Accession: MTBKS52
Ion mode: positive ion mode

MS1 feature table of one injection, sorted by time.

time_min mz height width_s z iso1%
6.49 113.062 1.1e1 5 - -
6.49 102.016 1.3e1 8 - -
6.50 154.995 1.8e1 8 - -
6.53 241.893 1.1e1 12 - -
6.54 156.971 1.3e1 5 - -
6.55 159.974 1.7e1 8 - -
6.56 117.938 1.1e1 5 - -
6.57 139.996 1.3e1 5 - -
6.58 182.971 1.5e1 5 - -
6.59 111.991 2.5e1 8 - -
6.60 139.992 1.5e1 6 - -
6.63 100.513 1.3e1 11 - -
6.64 111.987 2.9e1 8 - -
6.64 172.000 1.5e1 6 - -
6.64 100.510 1.4e1 18 - -
6.65 115.966 1.9e1 11 - -
6.66 158.006 2.7e1 4 - -
6.67 145.938 1.4e1 3 - -
6.69 158.008 2.5e1 29 - -
6.69 130.013 1.3e1 15 - -
6.69 112.964 1.2e1 3 - -
6.70 159.973 1.3e1 3 - -
6.73 130.011 1.2e1 5 - -
6.75 111.987 2.3e1 5 - -
6.77 100.510 1.2e1 11 - -
6.78 186.962 4.8e1 17 - -
6.79 285.178 3.4e1 4 - -
6.79 156.977 1.6e1 5 - -
6.80 267.161 1.2e1 2 - -
6.80 102.016 1.1e1 7 - -
6.81 159.966 1.9e1 5 - -
6.82 139.992 1.2e1 4 - -
6.83 169.980 1.8e1 18 - -
6.85 115.969 2.4e1 9 - -
6.88 172.001 1.8e1 8 - -
6.91 186.965 4.9e1 8 - -
6.92 515.154 1.8e1 5 - -
6.93 186.960 5.5e1 17 - -
6.93 112.963 1.8e1 19 - -
6.93 130.012 1.6e1 8 - -
6.94 114.970 1.4e1 4 - -
6.95 141.964 4.4e1 32 - -
6.96 114.975 1.3e1 8 - -
6.97 285.175 3.5e1 4 - -
6.97 139.992 1.3e1 5 - -
7.01 616.298 1.5e1 5 - -
7.02 558.177 1.7e1 3 - -
7.04 111.522 1.3e1 6 - -
7.06 172.000 1.7e1 6 - -
7.07 154.996 1.9e1 6 - -
7.08 715.077 2.8e1 3 - -
7.09 430.007 3.3e1 4 - -
7.09 330.081 2.9e1 4 - -
7.10 158.007 1.9e1 12 - -
7.10 100.507 1.3e1 5 - -
7.13 840.272 1.2e1 5 - -
7.14 843.242 4.7e1 5 - -
7.14 712.223 2.2e1 4 - -
7.14 908.309 1.7e1 4 - -
7.14 859.232 1.1e1 3 - -
7.15 159.120 5.6e1 4 - -
7.15 295.230 2.7e1 5 - -
7.15 693.370 2.4e1 3 - -
7.15 1095.533 2.3e1 4 - -
7.15 391.148 1.3e1 4 - -
7.15 820.246 1.2e1 4 - -
7.15 621.433 5.4e1 4 - -
7.15 1092.539 4.8e1 2 - -
7.15 374.293 4.2e1 5 - -
7.15 239.186 2.8e1 4 - -
7.15 308.100 2.3e1 5 - -
7.15 131.088 1.3e1 4 - -
7.16 307.093 5.2e1 5 - -
7.16 267.075 4.2e1 4 - -
7.16 717.373 3.7e1 5 - -
7.16 680.442 3.5e1 3 - -
7.16 622.451 2.7e1 3 - -
7.16 265.221 2.3e1 4 - -
7.16 595.306 1.9e1 3 - -
7.16 125.101 1.5e1 4 - -
7.17 585.418 5.0e1 3 - -
7.17 695.399 2.2e1 3 - -
7.17 163.044 2.1e1 2 - -
7.17 366.142 1.5e1 5 - -
7.17 1062.558 1.4e1 3 - -
7.17 1096.536 1.4e1 4 - -
7.18 171.107 2.8e1 5 - -
7.18 111.989 2.2e1 4 - -
7.19 387.152 2.9e1 4 - -
7.19 163.049 1.4e1 5 - -
7.21 499.152 1.5e1 3 - -
7.21 169.983 1.4e1 4 - -
7.21 558.171 1.3e1 3 - -
7.24 115.965 1.3e1 5 - -
7.24 145.937 1.2e1 10 - -
7.25 139.992 1.7e1 6 - -
7.28 141.963 4.3e1 11 - -
7.29 515.161 2.5e1 5 - -
7.29 114.972 1.1e1 15 - -
7.30 331.086 2.6e1 5 - -
7.31 529.166 2.3e1 4 - -
7.31 135.083 1.3e1 4 - -
7.33 158.009 2.4e1 10 - -
7.34 112.959 1.6e1 3 - -
7.36 111.986 2.8e1 2 - -
7.37 115.971 2.1e1 6 - -
7.37 112.969 1.1e1 4 - -
7.38 154.986 1.7e1 4 - -
7.38 100.508 1.4e1 16 - -
7.39 130.010 1.4e1 10 - -
7.40 169.986 2.1e1 4 - -
7.41 432.107 1.2e1 3 - -
7.42 143.968 1.3e1 5 - -
7.42 141.964 3.9e1 10 - -
7.43 154.996 1.9e1 7 - -
7.43 171.994 1.5e1 4 - -
7.43 159.976 1.3e1 3 - -
7.44 515.164 2.5e1 8 - -
7.44 156.975 2.1e1 5 - -
7.47 241.890 1.4e1 5 - -
7.48 112.957 1.6e1 5 - -
7.48 111.525 1.1e1 10 - -
7.48 171.998 1.5e1 2 - -
7.50 158.010 2.0e1 12 - -
7.50 115.969 1.9e1 4 - -
7.50 148.120 1.2e1 5 - -
7.52 511.205 2.9e1 4 - -
7.52 121.105 1.8e1 4 - -
7.53 324.097 3.0e1 4 - -
7.53 294.135 2.4e1 4 - -
7.53 123.122 2.4e1 6 - -
7.53 287.064 1.3e1 4 - -
7.53 279.093 3.2e1 3 - -
7.54 525.152 1.8e1 4 - -
7.54 111.521 1.5e1 8 - -
7.55 557.165 3.2e1 5 - -
7.55 169.983 1.5e1 7 - -
7.57 699.428 1.3e1 4 - -
7.58 348.278 4.6e1 4 - -
7.58 135.119 3.4e1 3 - -
7.58 713.416 3.3e1 5 - -
7.58 376.309 3.3e1 6 - -
7.58 710.409 2.3e1 3 - -
7.58 607.470 2.1e1 4 - -
7.58 721.423 2.1e1 4 - -
7.58 384.174 1.9e1 5 - -
7.58 696.388 1.7e1 5 - -
7.58 1045.661 1.7e1 3 - -
7.58 401.214 1.4e1 5 - -
7.59 683.480 5.0e1 3 - -
7.59 267.072 4.6e1 8 - -
7.59 712.416 3.7e1 4 - -
7.59 596.309 2.5e1 4 - -
7.59 253.082 1.5e1 5 - -
7.59 167.146 3.2e1 3 - -
7.59 1098.563 2.9e1 6 - -
7.59 151.116 2.4e1 6 - -
7.60 1100.571 2.2e1 5 - -
7.60 481.310 1.9e1 4 - -
7.60 313.245 1.7e1 5 - -
7.60 150.138 1.4e1 5 - -
7.60 301.257 1.4e1 5 - -
7.61 362.297 3.9e1 5 - -
7.61 133.104 2.5e1 6 - -
7.61 259.214 1.8e1 4 - -
7.61 768.328 1.5e1 4 - -
7.62 720.415 3.1e1 7 - -
7.62 107.089 1.4e1 7 - -
7.62 393.161 1.3e1 3 - -
7.62 100.508 1.2e1 6 - -
7.64 323.091 2.7e1 5 - -
7.64 112.020 2.3e1 4 - -
7.64 481.324 1.6e1 3 - -
7.64 169.987 1.6e1 6 - -
7.64 139.993 1.5e1 12 - -
7.66 598.322 3.9e1 3 - -
7.66 130.011 1.3e1 9 - -
7.68 119.090 2.4e1 6 - -
7.68 137.138 2.3e1 5 - -
7.68 272.092 1.8e1 4 - -
7.68 105.073 1.6e1 5 - -
7.68 309.105 1.4e1 3 - -
7.69 485.253 3.9e1 5 - -
7.69 273.086 2.5e1 5 1 32
7.69 133.105 2.2e1 6 - -
7.69 121.106 2.0e1 4 - -
7.69 496.231 1.4e1 3 - -
7.70 271.090 5.2e1 6 - -
7.70 267.118 2.4e1 4 - -
7.70 227.131 5.1e1 4 - -
7.70 310.093 2.4e1 4 - -
7.71 162.138 3.0e1 3 - -
7.71 453.276 2.8e1 3 - -
7.72 123.084 1.4e1 4 - -
7.74 158.005 2.2e1 5 - -
7.75 169.982 2.2e1 14 - -
7.78 171.998 1.6e1 4 - -
7.80 143.960 1.1e1 5 - -
7.81 111.522 1.7e1 18 - -
7.82 186.961 5.3e1 29 - -
